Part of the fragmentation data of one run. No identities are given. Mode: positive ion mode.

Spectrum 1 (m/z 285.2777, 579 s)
peak_mz & norm. int. \\
214.0851 & 101 \\
202.0822 & 182 \\
201.0834 & 127 \\
188.0685 & 429 \\
186.0563 & 536 \\
185.0631 & 110 \\
175.0912 & 113 \\
175.0613 & 999 \\
159.0453 & 113 \\
147.0673 & 129 \\
146.0623 & 118 \\
133.0483 & 132 \\
130.0637 & 151 \\
107.0865 & 106 \\

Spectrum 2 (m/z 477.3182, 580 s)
peak_mz & norm. int. \\
477.3206 & 999 \\
475.3083 & 301 \\
475.2285 & 158 \\
365.1966 & 256 \\
361.2999 & 152 \\
311.2958 & 228 \\
284.2909 & 152 \\
273.1370 & 172 \\
197.1233 & 163 \\
155.0548 & 166 \\
153.0542 & 225 \\
146.9382 & 152 \\
109.1061 & 310 \\
74.0247 & 183 \\

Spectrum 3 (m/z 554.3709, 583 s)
peak_mz & norm. int. \\
554.3687 & 281 \\
552.3795 & 96 \\
551.6323 & 204 \\
551.4599 & 116 \\
551.3611 & 116 \\
498.3528 & 121 \\
446.2466 & 121 \\
255.1374 & 179 \\
254.1379 & 999 \\
252.1236 & 108 \\
236.1291 & 104 \\
234.1133 & 166 \\
208.1302 & 115 \\
166.0960 & 98 \\

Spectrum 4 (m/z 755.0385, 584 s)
peak_mz & norm. int. \\
753.4724 & 280 \\
437.1919 & 280 \\
389.2609 & 280 \\
371.2367 & 287 \\
340.1714 & 299 \\
273.1855 & 287 \\
244.1642 & 792 \\
233.1729 & 612 \\
215.1447 & 999 \\
195.0020 & 547 \\
186.1214 & 440 \\
175.1320 & 723 \\
117.0883 & 356 \\
99.0852 & 260 \\

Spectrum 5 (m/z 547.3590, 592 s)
peak_mz & norm. int. \\
545.3690 & 223 \\
414.2748 & 330 \\
413.2637 & 868 \\
408.9421 & 112 \\
330.3107 & 111 \\
301.1403 & 116 \\
297.8907 & 103 \\
269.1664 & 107 \\
265.1697 & 121 \\
225.0695 & 111 \\
189.0152 & 196 \\
171.0031 & 105 \\
158.0879 & 109 \\
157.0832 & 999 \\

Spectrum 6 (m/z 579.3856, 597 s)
peak_mz & norm. int. \\
579.3850 & 999 \\
577.3651 & 433 \\
468.2459 & 117 \\
467.2574 & 271 \\
466.2470 & 181 \\
465.2434 & 185 \\
284.8205 & 129 \\
281.1674 & 174 \\
242.2876 & 146 \\
186.2200 & 109 \\
167.0768 & 127 \\
157.0813 & 111 \\
152.1034 & 125 \\
106.1159 & 109 \\

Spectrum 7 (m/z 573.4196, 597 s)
peak_mz & norm. int. \\
573.4190 & 999 \\
571.4042 & 146 \\
541.2439 & 152 \\
512.3714 & 120 \\
461.2996 & 242 \\
460.2551 & 154 \\
359.2325 & 180 \\
349.1680 & 132 \\
299.1480 & 130 \\
265.1860 & 124 \\
254.9755 & 122 \\
242.0774 & 120 \\
241.0736 & 120 \\
178.0806 & 132 \\

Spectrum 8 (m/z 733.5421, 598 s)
peak_mz & norm. int. \\
733.5416 & 999 \\
731.4933 & 89 \\
567.1782 & 58 \\
535.0321 & 56 \\
322.2781 & 52 \\
260.1599 & 57 \\
249.9345 & 51 \\
202.8355 & 57 \\
196.0697 & 55 \\
184.0733 & 51 \\
176.0992 & 52 \\
152.8891 & 51 \\
138.1061 & 71 \\
87.0481 & 52 \\

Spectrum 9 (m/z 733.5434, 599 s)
peak_mz & norm. int. \\
733.5396 & 999 \\
731.5193 & 106 \\
604.4282 & 127 \\
565.5267 & 168 \\
526.8644 & 107 \\
319.2195 & 101 \\
309.1928 & 101 \\
207.1302 & 128 \\
205.1107 & 207 \\
196.8665 & 133 \\
173.1124 & 103 \\
125.0996 & 107 \\
108.0847 & 104 \\
87.0443 & 143 \\

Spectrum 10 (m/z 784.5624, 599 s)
peak_mz & norm. int. \\
782.9702 & 338 \\
617.9185 & 307 \\
451.2773 & 350 \\
302.2155 & 334 \\
291.2239 & 501 \\
273.1858 & 494 \\
244.1595 & 307 \\
233.1736 & 361 \\
229.1414 & 288 \\
215.1448 & 490 \\
193.1438 & 295 \\
186.1234 & 999 \\
175.1332 & 696 \\
117.0909 & 855 \\

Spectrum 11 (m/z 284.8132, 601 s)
peak_mz & norm. int. \\
283.1522 & 290 \\
245.0555 & 231 \\
238.1926 & 256 \\
216.0987 & 239 \\
202.2582 & 252 \\
188.0662 & 252 \\
186.0544 & 781 \\
175.0927 & 311 \\
175.0627 & 999 \\
168.9785 & 269 \\
136.1181 & 239 \\
118.0835 & 290 \\
102.0598 & 227 \\
94.0458 & 243 \\

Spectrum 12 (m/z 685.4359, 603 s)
peak_mz & norm. int. \\
685.4415 & 999 \\
683.4333 & 304 \\
681.4366 & 193 \\
623.3135 & 176 \\
465.3319 & 169 \\
418.3270 & 154 \\
393.2299 & 174 \\
291.2282 & 154 \\
283.1164 & 166 \\
231.1922 & 171 \\
203.1334 & 154 \\
184.8883 & 154 \\
101.0964 & 164 \\
87.0442 & 171 \\

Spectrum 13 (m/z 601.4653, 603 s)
peak_mz & norm. int. \\
601.4671 & 999 \\
598.4606 & 75 \\
529.1912 & 73 \\
502.3624 & 69 \\
499.2458 & 103 \\
311.2990 & 67 \\
295.1938 & 69 \\
247.1427 & 71 \\
223.0944 & 68 \\
199.1497 & 70 \\
188.9242 & 73 \\
177.1112 & 67 \\
169.1084 & 77 \\
85.0989 & 70 \\

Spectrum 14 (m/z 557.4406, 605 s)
peak_mz & norm. int. \\
557.4379 & 999 \\
521.4453 & 50 \\
515.8902 & 45 \\
457.2919 & 66 \\
455.5251 & 48 \\
373.1862 & 46 \\
312.2933 & 53 \\
287.8117 & 48 \\
257.1232 & 49 \\
239.0900 & 54 \\
200.9716 & 62 \\
171.0137 & 44 \\
117.0019 & 54 \\
87.0458 & 55 \\

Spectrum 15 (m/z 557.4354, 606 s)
peak_mz & norm. int. \\
557.4357 & 999 \\
554.8687 & 50 \\
510.8071 & 64 \\
438.9304 & 57 \\
375.1801 & 55 \\
371.2284 & 68 \\
355.1915 & 54 \\
283.2654 & 49 \\
266.0567 & 50 \\
231.0670 & 54 \\
227.1973 & 60 \\
177.1133 & 50 \\
176.0856 & 51 \\
165.0093 & 52 \\

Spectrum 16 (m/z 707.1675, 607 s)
peak_mz & norm. int. \\
707.1653 & 999 \\
704.4942 & 156 \\
663.4720 & 169 \\
373.3726 & 130 \\
372.0960 & 132 \\
371.1595 & 146 \\
361.0214 & 165 \\
359.0749 & 144 \\
359.0352 & 134 \\
357.0654 & 329 \\
355.0701 & 207 \\
223.0612 & 241 \\
221.0814 & 134 \\
149.0660 & 132 \\

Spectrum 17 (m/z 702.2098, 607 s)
peak_mz & norm. int. \\
698.4429 & 287 \\
429.0898 & 252 \\
416.0347 & 200 \\
371.0993 & 537 \\
360.0277 & 268 \\
359.0244 & 464 \\
357.0691 & 297 \\
356.0700 & 371 \\
355.0695 & 999 \\
300.0610 & 206 \\
299.0630 & 429 \\
285.0130 & 365 \\
225.0455 & 275 \\
223.0649 & 419 \\

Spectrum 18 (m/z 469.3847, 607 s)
peak_mz & norm. int. \\
469.3843 & 999 \\
467.8801 & 52 \\
467.5327 & 51 \\
466.5298 & 77 \\
425.2899 & 52 \\
357.2821 & 65 \\
356.0770 & 56 \\
311.8423 & 46 \\
289.0966 & 50 \\
270.2429 & 44 \\
269.2145 & 53 \\
245.1578 & 68 \\
206.8523 & 54 \\
196.0552 & 47 \\

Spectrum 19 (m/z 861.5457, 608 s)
peak_mz & norm. int. \\
861.5489 & 198 \\
731.4099 & 216 \\
675.3516 & 171 \\
638.2998 & 164 \\
637.2986 & 145 \\
619.2893 & 249 \\
581.2336 & 574 \\
563.2260 & 257 \\
528.3005 & 539 \\
527.2963 & 819 \\
472.2360 & 160 \\
471.2355 & 971 \\
416.1743 & 290 \\
415.1721 & 999 \\

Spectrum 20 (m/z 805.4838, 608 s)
peak_mz & norm. int. \\
732.4150 & 166 \\
675.3497 & 155 \\
583.3595 & 151 \\
581.2339 & 345 \\
564.2227 & 176 \\
563.2205 & 236 \\
528.3032 & 319 \\
527.2970 & 869 \\
472.2396 & 311 \\
471.2326 & 939 \\
417.1801 & 273 \\
416.1770 & 221 \\
415.1663 & 999 \\
175.1312 & 153 \\

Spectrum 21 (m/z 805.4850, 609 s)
peak_mz & norm. int. \\
788.4816 & 149 \\
675.3519 & 181 \\
620.2851 & 161 \\
619.2841 & 180 \\
564.2198 & 196 \\
563.2311 & 191 \\
528.3000 & 259 \\
527.2949 & 766 \\
472.2369 & 328 \\
471.2306 & 999 \\
416.1753 & 196 \\
415.1747 & 682 \\
267.1178 & 194 \\
244.1625 & 215 \\

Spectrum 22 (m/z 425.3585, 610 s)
peak_mz & norm. int. \\
425.3577 & 999 \\
358.8430 & 31 \\
357.1391 & 28 \\
324.3250 & 31 \\
314.2620 & 33 \\
282.6898 & 35 \\
220.2072 & 26 \\
184.1716 & 30 \\
157.0882 & 31 \\
109.1036 & 33 \\
105.0738 & 26 \\
101.0638 & 29 \\
90.9730 & 30 \\
65.9809 & 31 \\

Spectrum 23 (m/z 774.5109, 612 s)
peak_mz & norm. int. \\
774.5091 & 999 \\
772.4880 & 287 \\
755.5668 & 72 \\
715.4854 & 141 \\
714.5251 & 87 \\
714.4825 & 215 \\
713.5117 & 72 \\
467.1925 & 73 \\
371.1826 & 85 \\
334.1576 & 92 \\
203.0672 & 78 \\
200.1289 & 82 \\
115.0762 & 75 \\
108.9688 & 75 \\

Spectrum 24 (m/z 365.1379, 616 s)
peak_mz & norm. int. \\
319.1855 & 272 \\
295.1294 & 297 \\
280.2974 & 339 \\
256.2701 & 570 \\
218.0136 & 305 \\
184.8947 & 446 \\
184.1676 & 561 \\
183.1833 & 999 \\
166.9903 & 454 \\
166.1692 & 503 \\
133.1019 & 371 \\
124.1105 & 487 \\
105.0746 & 471 \\
83.9658 & 429 \\

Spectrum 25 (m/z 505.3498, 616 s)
peak_mz & norm. int. \\
503.4045 & 282 \\
503.2845 & 999 \\
461.1182 & 131 \\
459.2708 & 144 \\
457.2789 & 165 \\
444.3686 & 160 \\
429.2870 & 140 \\
390.2088 & 124 \\
378.3816 & 126 \\
371.1544 & 121 \\
354.2362 & 128 \\
193.0867 & 151 \\
185.8928 & 128 \\
149.0229 & 147 \\

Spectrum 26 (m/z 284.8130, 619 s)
peak_mz & norm. int. \\
200.0664 & 154 \\
189.0897 & 116 \\
188.0645 & 293 \\
186.0557 & 999 \\
184.0804 & 107 \\
175.0607 & 557 \\
173.0809 & 81 \\
172.0728 & 97 \\
161.0500 & 102 \\
149.1075 & 97 \\
147.0689 & 138 \\
146.0589 & 185 \\
130.0594 & 110 \\
118.0640 & 105 \\

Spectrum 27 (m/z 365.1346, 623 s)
peak_mz & norm. int. \\
365.1351 & 999 \\
363.3539 & 579 \\
363.3160 & 531 \\
349.3182 & 484 \\
321.1435 & 491 \\
318.3140 & 516 \\
284.2964 & 777 \\
272.0271 & 500 \\
266.2839 & 468 \\
199.9547 & 500 \\
184.1827 & 468 \\
181.9556 & 468 \\
170.0939 & 500 \\
140.0681 & 516 \\

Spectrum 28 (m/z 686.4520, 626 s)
peak_mz & norm. int. \\
686.4554 & 812 \\
684.5032 & 647 \\
684.4363 & 426 \\
683.4950 & 999 \\
683.4338 & 423 \\
642.9252 & 208 \\
519.3592 & 280 \\
457.2747 & 218 \\
335.9825 & 268 \\
261.1737 & 230 \\
204.1318 & 208 \\
200.1213 & 221 \\
117.0943 & 212 \\
89.0816 & 202 \\

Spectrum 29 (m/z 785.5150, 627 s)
peak_mz & norm. int. \\
785.5118 & 762 \\
783.0364 & 294 \\
612.4424 & 286 \\
303.1052 & 278 \\
287.1876 & 301 \\
258.1615 & 500 \\
229.1419 & 560 \\
215.1521 & 587 \\
203.1278 & 461 \\
200.1226 & 999 \\
162.0486 & 294 \\
146.1106 & 271 \\
145.0842 & 393 \\
87.0431 & 835 \\

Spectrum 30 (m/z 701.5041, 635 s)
peak_mz & norm. int. \\
701.5054 & 999 \\
699.9733 & 148 \\
699.4537 & 193 \\
698.9446 & 107 \\
698.4490 & 172 \\
559.5032 & 118 \\
490.9046 & 107 \\
287.1873 & 112 \\
264.1836 & 121 \\
259.1730 & 106 \\
200.1209 & 116 \\
186.1251 & 210 \\
177.1174 & 100 \\
117.0907 & 160 \\

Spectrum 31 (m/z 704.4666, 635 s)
peak_mz & norm. int. \\
704.4636 & 999 \\
702.5063 & 453 \\
701.4968 & 579 \\
663.4484 & 248 \\
649.4020 & 140 \\
589.3848 & 175 \\
563.5087 & 169 \\
445.2528 & 207 \\
303.8800 & 140 \\
235.1589 & 132 \\
206.1356 & 242 \\
177.1187 & 197 \\
157.1291 & 193 \\
115.0743 & 201 \\

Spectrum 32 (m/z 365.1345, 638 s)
peak_mz & norm. int. \\
363.3297 & 611 \\
363.2488 & 430 \\
349.6777 & 500 \\
324.3264 & 999 \\
284.9183 & 333 \\
184.1697 & 652 \\
126.1388 & 694 \\

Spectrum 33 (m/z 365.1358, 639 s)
peak_mz & norm. int. \\
363.2486 & 296 \\
349.3430 & 615 \\
342.4220 & 351 \\
324.3620 & 428 \\
323.6928 & 702 \\
281.1786 & 428 \\
245.0962 & 494 \\
204.8706 & 516 \\
188.8253 & 779 \\
184.1696 & 626 \\
183.1862 & 999 \\
175.0586 & 362 \\
167.1618 & 626 \\
86.0365 & 450 \\

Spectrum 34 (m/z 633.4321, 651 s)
peak_mz & norm. int. \\
633.4336 & 999 \\
631.4042 & 315 \\
585.6425 & 144 \\
523.3171 & 186 \\
521.3076 & 511 \\
480.3599 & 146 \\
467.2060 & 136 \\
447.5105 & 136 \\
409.1822 & 134 \\
368.8695 & 142 \\
257.2180 & 144 \\
247.7954 & 142 \\
111.0435 & 138 \\
69.0799 & 129 \\

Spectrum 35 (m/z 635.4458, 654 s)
peak_mz & norm. int. \\
635.4476 & 999 \\
633.4995 & 115 \\
633.4340 & 640 \\
632.4014 & 91 \\
588.4503 & 61 \\
523.3256 & 119 \\
521.3150 & 218 \\
489.2626 & 61 \\
479.7673 & 61 \\
409.1746 & 64 \\
353.3555 & 64 \\
327.2211 & 63 \\
216.9236 & 60 \\
117.0875 & 63 \\

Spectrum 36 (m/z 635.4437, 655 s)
peak_mz & norm. int. \\
635.4422 & 999 \\
633.4254 & 347 \\
632.4194 & 42 \\
523.4227 & 42 \\
523.3161 & 141 \\
522.3093 & 47 \\
521.3035 & 132 \\
409.1840 & 58 \\
371.1542 & 40 \\
363.2164 & 45 \\
355.1315 & 49 \\
334.2044 & 46 \\
273.8392 & 40 \\
176.0666 & 79 \\

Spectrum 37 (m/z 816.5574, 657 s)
peak_mz & norm. int. \\
816.5568 & 999 \\
815.0454 & 367 \\
814.5352 & 345 \\
659.7473 & 137 \\
553.3937 & 157 \\
523.1296 & 141 \\
414.2536 & 141 \\
362.1581 & 137 \\
320.1448 & 219 \\
288.1997 & 153 \\
203.1244 & 170 \\
186.1225 & 217 \\
115.0829 & 181 \\
80.9492 & 159 \\

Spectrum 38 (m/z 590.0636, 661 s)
peak_mz & norm. int. \\
590.0677 & 236 \\
588.5524 & 495 \\
588.4459 & 97 \\
587.5493 & 999 \\
505.3326 & 95 \\
448.3633 & 80 \\
385.1745 & 83 \\
344.6852 & 80 \\
269.1377 & 79 \\
215.1346 & 83 \\
186.1230 & 83 \\
176.0626 & 100 \\
175.1380 & 105 \\
111.1214 & 82 \\

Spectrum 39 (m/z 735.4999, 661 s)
peak_mz & norm. int. \\
735.5054 & 999 \\
733.9778 & 130 \\
733.4930 & 402 \\
731.5217 & 163 \\
668.4015 & 116 \\
622.3533 & 137 \\
452.9916 & 112 \\
449.2117 & 127 \\
286.8548 & 143 \\
281.0996 & 116 \\
257.1010 & 160 \\
239.0945 & 243 \\
237.0780 & 228 \\
203.0739 & 117 \\

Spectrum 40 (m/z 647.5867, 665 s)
peak_mz & norm. int. \\
647.5831 & 999 \\
590.5667 & 97 \\
587.5566 & 140 \\
535.4376 & 149 \\
476.4091 & 98 \\
475.3950 & 98 \\
378.3028 & 165 \\
363.2524 & 94 \\
304.2190 & 177 \\
229.1204 & 106 \\
215.9655 & 116 \\
211.1028 & 221 \\
193.0874 & 135 \\
190.1635 & 90 \\

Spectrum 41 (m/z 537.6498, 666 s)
peak_mz & norm. int. \\
535.4440 & 166 \\
467.2941 & 132 \\
393.2188 & 141 \\
369.2472 & 168 \\
325.3455 & 161 \\
302.3601 & 146 \\
300.3732 & 202 \\
299.3705 & 130 \\
287.1010 & 141 \\
283.3327 & 170 \\
282.3399 & 999 \\
226.9891 & 132 \\
199.1695 & 141 \\
178.9423 & 159 \\

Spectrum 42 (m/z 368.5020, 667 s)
peak_mz & norm. int. \\
364.8815 & 216 \\
361.9556 & 127 \\
345.8145 & 148 \\
325.3916 & 172 \\
324.3911 & 999 \\
256.3125 & 134 \\
243.2534 & 175 \\
195.1049 & 113 \\
184.9219 & 172 \\
184.2008 & 120 \\
183.2234 & 357 \\
142.9720 & 151 \\
134.0490 & 172 \\
126.0934 & 213 \\

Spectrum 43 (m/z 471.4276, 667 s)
peak_mz & norm. int. \\
471.4258 & 999 \\
469.4986 & 196 \\
458.7332 & 130 \\
439.7630 & 170 \\
426.4240 & 127 \\
396.4735 & 125 \\
373.3804 & 122 \\
346.0253 & 134 \\
286.0337 & 134 \\
231.0324 & 160 \\
227.2494 & 120 \\
158.9995 & 125 \\
116.0845 & 167 \\
109.1252 & 115 \\

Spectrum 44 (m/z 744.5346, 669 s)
peak_mz & norm. int. \\
744.5305 & 999 \\
742.9855 & 169 \\
742.5159 & 492 \\
741.9897 & 189 \\
700.4203 & 189 \\
632.4109 & 265 \\
389.1229 & 191 \\
387.9826 & 205 \\
309.1606 & 175 \\
249.0670 & 175 \\
226.9538 & 234 \\
216.9215 & 225 \\
214.0762 & 175 \\
179.1028 & 177 \\

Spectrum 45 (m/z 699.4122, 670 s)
peak_mz & norm. int. \\
699.4094 & 999 \\
697.5189 & 70 \\
661.4198 & 76 \\
573.3607 & 67 \\
550.7400 & 86 \\
495.3079 & 65 \\
467.3502 & 79 \\
448.9944 & 60 \\
445.9877 & 61 \\
444.2974 & 62 \\
298.0195 & 61 \\
203.1205 & 60 \\
137.1166 & 80 \\
117.0883 & 61 \\

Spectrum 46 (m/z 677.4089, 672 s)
peak_mz & norm. int. \\
677.4066 & 999 \\
675.5761 & 145 \\
674.4966 & 147 \\
565.3142 & 138 \\
551.3354 & 147 \\
527.3301 & 145 \\
409.7585 & 165 \\
404.9879 & 152 \\
398.2393 & 138 \\
385.0760 & 152 \\
252.8784 & 197 \\
247.2047 & 138 \\
213.0717 & 154 \\
130.1660 & 147 \\

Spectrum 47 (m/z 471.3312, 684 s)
peak_mz & norm. int. \\
471.3289 & 999 \\
469.3885 & 199 \\
469.3213 & 237 \\
469.2136 & 149 \\
329.1646 & 190 \\
321.3276 & 163 \\
301.0952 & 138 \\
239.0755 & 168 \\
238.1512 & 207 \\
216.1365 & 149 \\
176.0677 & 235 \\
119.9363 & 163 \\
116.0581 & 174 \\
67.9483 & 171 \\

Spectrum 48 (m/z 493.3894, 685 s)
peak_mz & norm. int. \\
493.3895 & 721 \\
462.3197 & 93 \\
383.2628 & 82 \\
381.2625 & 999 \\
371.1678 & 91 \\
357.1508 & 124 \\
299.8137 & 86 \\
285.2623 & 80 \\
269.1415 & 134 \\
255.2312 & 79 \\
251.1381 & 109 \\
176.0607 & 84 \\
131.0052 & 76 \\
90.9808 & 113 \\

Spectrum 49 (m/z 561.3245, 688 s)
peak_mz & norm. int. \\
561.3246 & 999 \\
559.5154 & 424 \\
559.3802 & 736 \\
558.7452 & 131 \\
515.3159 & 212 \\
503.2843 & 155 \\
486.1556 & 131 \\
336.9850 & 127 \\
243.9432 & 125 \\
223.1235 & 133 \\
197.0788 & 125 \\
184.8897 & 125 \\
169.0641 & 127 \\
164.1199 & 133 \\

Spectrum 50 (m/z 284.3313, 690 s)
peak_mz & norm. int. \\
284.3311 & 999 \\
282.2206 & 372 \\
240.2380 & 360 \\
218.9653 & 261 \\
202.0839 & 285 \\
197.8305 & 341 \\
195.1220 & 329 \\
188.0835 & 422 \\
186.0541 & 844 \\
175.0638 & 751 \\
175.0117 & 360 \\
164.9310 & 335 \\
161.1085 & 254 \\
146.0592 & 502 \\

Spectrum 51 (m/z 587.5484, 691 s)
peak_mz & norm. int. \\
587.5527 & 999 \\
585.3696 & 154 \\
543.0402 & 129 \\
500.1229 & 154 \\
493.2514 & 125 \\
295.2480 & 161 \\
286.9958 & 159 \\
283.2631 & 120 \\
283.1929 & 145 \\
253.1411 & 193 \\
247.2142 & 145 \\
218.9150 & 143 \\
199.1914 & 127 \\
149.0205 & 136 \\

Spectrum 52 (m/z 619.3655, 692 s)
peak_mz & norm. int. \\
619.3656 & 999 \\
617.5916 & 129 \\
617.5136 & 127 \\
617.4669 & 148 \\
616.5809 & 163 \\
596.3822 & 158 \\
573.3578 & 125 \\
481.2589 & 122 \\
385.9624 & 114 \\
356.2209 & 135 \\
270.8685 & 114 \\
175.1351 & 135 \\
164.9563 & 144 \\
162.0585 & 175 \\

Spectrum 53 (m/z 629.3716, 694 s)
peak_mz & norm. int. \\
629.3715 & 999 \\
603.4120 & 101 \\
597.1486 & 90 \\
585.5441 & 96 \\
576.0894 & 93 \\
540.2911 & 105 \\
497.3607 & 101 \\
497.2322 & 97 \\
467.7994 & 104 \\
376.0826 & 90 \\
336.9590 & 108 \\
313.1960 & 108 \\
226.9535 & 108 \\
188.0311 & 91 \\

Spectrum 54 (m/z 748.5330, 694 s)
peak_mz & norm. int. \\
748.5293 & 999 \\
702.3997 & 280 \\
688.5147 & 239 \\
680.4695 & 174 \\
667.5228 & 236 \\
666.5175 & 278 \\
554.4075 & 200 \\
389.9279 & 176 \\
352.8000 & 202 \\
342.2121 & 184 \\
340.2072 & 301 \\
318.9958 & 192 \\
252.0602 & 179 \\
242.2814 & 296 \\

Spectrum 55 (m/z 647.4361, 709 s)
peak_mz & norm. int. \\
647.4294 & 291 \\
609.4328 & 233 \\
608.4888 & 141 \\
608.4181 & 999 \\
447.2953 & 118 \\
267.0848 & 120 \\
265.0937 & 124 \\
242.2893 & 145 \\
234.1708 & 135 \\
193.1231 & 133 \\
175.1387 & 135 \\
133.0908 & 143 \\
98.9812 & 124 \\
91.0782 & 178 \\

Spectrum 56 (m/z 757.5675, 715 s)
peak_mz & norm. int. \\
757.5681 & 999 \\
742.4849 & 180 \\
508.3006 & 150 \\
496.8208 & 155 \\
408.3156 & 143 \\
342.7755 & 143 \\
258.1631 & 138 \\
236.9154 & 155 \\
229.1410 & 159 \\
223.1413 & 166 \\
175.9569 & 157 \\
107.9712 & 148 \\
87.0445 & 171 \\
86.0956 & 136 \\

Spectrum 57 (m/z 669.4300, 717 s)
peak_mz & norm. int. \\
669.4328 & 999 \\
667.5656 & 143 \\
612.4111 & 177 \\
474.5136 & 138 \\
467.2086 & 216 \\
463.2359 & 138 \\
383.2718 & 143 \\
351.2179 & 145 \\
349.9449 & 189 \\
311.2979 & 140 \\
288.1970 & 143 \\
267.0829 & 145 \\
226.9532 & 276 \\
158.9730 & 138 \\

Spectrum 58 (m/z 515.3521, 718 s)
peak_mz & norm. int. \\
515.3506 & 999 \\
513.4190 & 317 \\
512.5215 & 125 \\
488.8147 & 155 \\
415.1927 & 121 \\
376.1481 & 142 \\
313.0623 & 134 \\
283.2660 & 132 \\
256.2604 & 140 \\
251.0040 & 134 \\
242.2814 & 119 \\
213.0020 & 117 \\
184.8878 & 117 \\
176.0665 & 158 \\

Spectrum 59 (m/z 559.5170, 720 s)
peak_mz & norm. int. \\
559.5164 & 999 \\
557.5515 & 190 \\
539.3868 & 187 \\
523.2759 & 176 \\
515.3210 & 381 \\
412.2740 & 199 \\
311.3102 & 196 \\
291.7675 & 217 \\
286.9791 & 187 \\
209.1266 & 185 \\
166.9205 & 170 \\
162.0499 & 182 \\
90.9734 & 372 \\
87.0445 & 173 \\

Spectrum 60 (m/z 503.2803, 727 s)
peak_mz & norm. int. \\
503.2811 & 999 \\
501.3766 & 122 \\
501.3402 & 144 \\
457.2773 & 128 \\
437.2369 & 159 \\
399.2426 & 136 \\
371.1663 & 165 \\
363.1832 & 128 \\
357.2521 & 138 \\
278.0369 & 106 \\
268.8526 & 130 \\
236.9971 & 134 \\
219.0613 & 144 \\
163.0463 & 110 \\

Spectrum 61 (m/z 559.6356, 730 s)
peak_mz & norm. int. \\
559.6393 & 999 \\
557.5660 & 229 \\
540.5930 & 126 \\
492.5452 & 120 \\
338.7715 & 136 \\
311.2191 & 122 \\
279.1663 & 126 \\
242.1699 & 122 \\
241.1685 & 122 \\
231.0420 & 134 \\
218.9650 & 126 \\
163.0287 & 120 \\
162.1060 & 145 \\
106.9927 & 120 \\

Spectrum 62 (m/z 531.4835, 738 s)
peak_mz & norm. int. \\
531.4834 & 999 \\
529.4589 & 120 \\
529.4039 & 145 \\
529.3460 & 228 \\
326.9012 & 125 \\
322.1740 & 108 \\
299.2229 & 113 \\
277.2091 & 111 \\
226.9609 & 127 \\
174.0550 & 136 \\
158.9643 & 168 \\
135.0023 & 110 \\
107.9678 & 141 \\
90.9735 & 124 \\

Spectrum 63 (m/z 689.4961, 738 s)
peak_mz & norm. int. \\
689.4934 & 999 \\
686.5059 & 78 \\
686.4376 & 85 \\
628.3885 & 63 \\
578.3687 & 77 \\
577.3696 & 201 \\
466.2395 & 65 \\
351.0163 & 61 \\
327.1960 & 61 \\
313.1218 & 63 \\
243.9425 & 121 \\
216.9219 & 71 \\
205.1064 & 65 \\
117.0897 & 67 \\

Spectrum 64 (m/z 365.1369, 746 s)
peak_mz & norm. int. \\
329.3727 & 760 \\
324.3275 & 647 \\
273.1277 & 689 \\
247.2238 & 985 \\
243.1647 & 661 \\
239.8745 & 647 \\
237.1085 & 872 \\
236.1391 & 999 \\
214.1210 & 929 \\
165.0816 & 915 \\
164.9182 & 676 \\
158.9677 & 788 \\
144.0372 & 788 \\
90.9773 & 971 \\

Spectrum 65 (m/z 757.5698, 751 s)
peak_mz & norm. int. \\
757.5690 & 999 \\
755.5730 & 108 \\
754.5856 & 144 \\
619.3775 & 116 \\
511.3614 & 98 \\
489.8617 & 105 \\
489.3118 & 100 \\
417.2532 & 105 \\
363.1956 & 103 \\
265.1341 & 103 \\
215.1516 & 122 \\
176.0638 & 108 \\
175.1270 & 97 \\
158.9621 & 177 \\

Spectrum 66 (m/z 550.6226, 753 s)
peak_mz & norm. int. \\
550.6235 & 999 \\
547.3455 & 120 \\
518.8505 & 66 \\
337.1640 & 66 \\
321.0948 & 65 \\
298.3468 & 80 \\
292.9302 & 71 \\
290.9805 & 67 \\
226.9441 & 115 \\
208.8887 & 67 \\
176.0621 & 110 \\
143.0875 & 66 \\
86.0689 & 64 \\
82.9459 & 76 \\

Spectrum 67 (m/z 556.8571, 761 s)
peak_mz & norm. int. \\
555.2319 & 739 \\
554.8813 & 739 \\
554.3687 & 999 \\
553.8439 & 739 \\
401.1342 & 526 \\
358.8609 & 435 \\
353.1522 & 503 \\
352.9001 & 427 \\
315.2946 & 450 \\
283.2627 & 595 \\
269.3148 & 458 \\
226.9518 & 709 \\
222.9705 & 480 \\
195.0760 & 480 \\

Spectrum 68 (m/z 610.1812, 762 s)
peak_mz & norm. int. \\
489.0574 & 188 \\
400.9803 & 184 \\
358.0658 & 128 \\
357.0662 & 149 \\
356.0685 & 211 \\
355.0672 & 999 \\
299.0635 & 343 \\
286.0089 & 236 \\
285.0110 & 243 \\
240.1032 & 131 \\
239.0946 & 334 \\
221.0836 & 251 \\
200.9505 & 128 \\
149.0429 & 230 \\

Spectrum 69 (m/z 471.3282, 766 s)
peak_mz & norm. int. \\
471.3301 & 999 \\
469.3813 & 137 \\
455.2474 & 116 \\
429.2760 & 119 \\
385.1961 & 119 \\
342.1931 & 121 \\
269.0287 & 141 \\
259.7522 & 132 \\
251.0476 & 135 \\
218.9172 & 130 \\
203.0616 & 148 \\
181.9444 & 123 \\
176.0829 & 137 \\
107.9657 & 119 \\

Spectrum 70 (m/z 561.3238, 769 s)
peak_mz & norm. int. \\
561.3251 & 893 \\
559.5117 & 581 \\
559.3782 & 999 \\
559.1391 & 169 \\
517.3392 & 131 \\
514.8463 & 135 \\
439.0646 & 138 \\
424.7703 & 124 \\
383.1900 & 131 \\
310.3053 & 140 \\
226.9534 & 160 \\
198.8742 & 131 \\
176.0661 & 135 \\
158.0194 & 122 \\

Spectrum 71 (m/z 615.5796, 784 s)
peak_mz & norm. int. \\
615.5818 & 999 \\
613.3410 & 174 \\
612.2429 & 199 \\
607.3516 & 157 \\
573.3560 & 154 \\
566.3895 & 179 \\
388.8202 & 145 \\
311.0417 & 176 \\
226.9500 & 367 \\
217.0909 & 185 \\
199.0892 & 179 \\
188.9883 & 171 \\
176.0622 & 350 \\
158.9612 & 311 \\

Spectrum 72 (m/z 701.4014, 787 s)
peak_mz & norm. int. \\
701.4016 & 999 \\
699.4756 & 156 \\
497.2596 & 161 \\
350.1953 & 148 \\
350.1618 & 145 \\
319.1817 & 148 \\
312.1919 & 174 \\
242.8524 & 148 \\
226.9498 & 174 \\
216.9246 & 158 \\
195.1228 & 145 \\
176.0740 & 166 \\
157.0876 & 184 \\
86.0967 & 161 \\

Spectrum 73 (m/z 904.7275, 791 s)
peak_mz & norm. int. \\
904.7309 & 93 \\
665.4615 & 63 \\
664.4555 & 103 \\
663.4472 & 189 \\
608.3928 & 100 \\
607.3924 & 100 \\
566.8932 & 65 \\
495.2620 & 69 \\
430.9121 & 138 \\
362.9336 & 53 \\
243.2854 & 127 \\
243.1320 & 68 \\
242.2824 & 999 \\
226.9474 & 143 \\

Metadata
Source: Pseudomonas aeruginosa
Acquired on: maXis
Preparation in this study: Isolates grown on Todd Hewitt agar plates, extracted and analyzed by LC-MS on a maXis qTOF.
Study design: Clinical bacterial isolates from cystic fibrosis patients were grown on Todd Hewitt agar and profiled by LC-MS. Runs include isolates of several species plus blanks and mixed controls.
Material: clinical isolate from cystic fibrosis patient
Medium: Todd Hewitt agar
Study: CF Strains Todd Hewitt Agar
Tags: Cystic fibrosis, bacterial isolates
Accession: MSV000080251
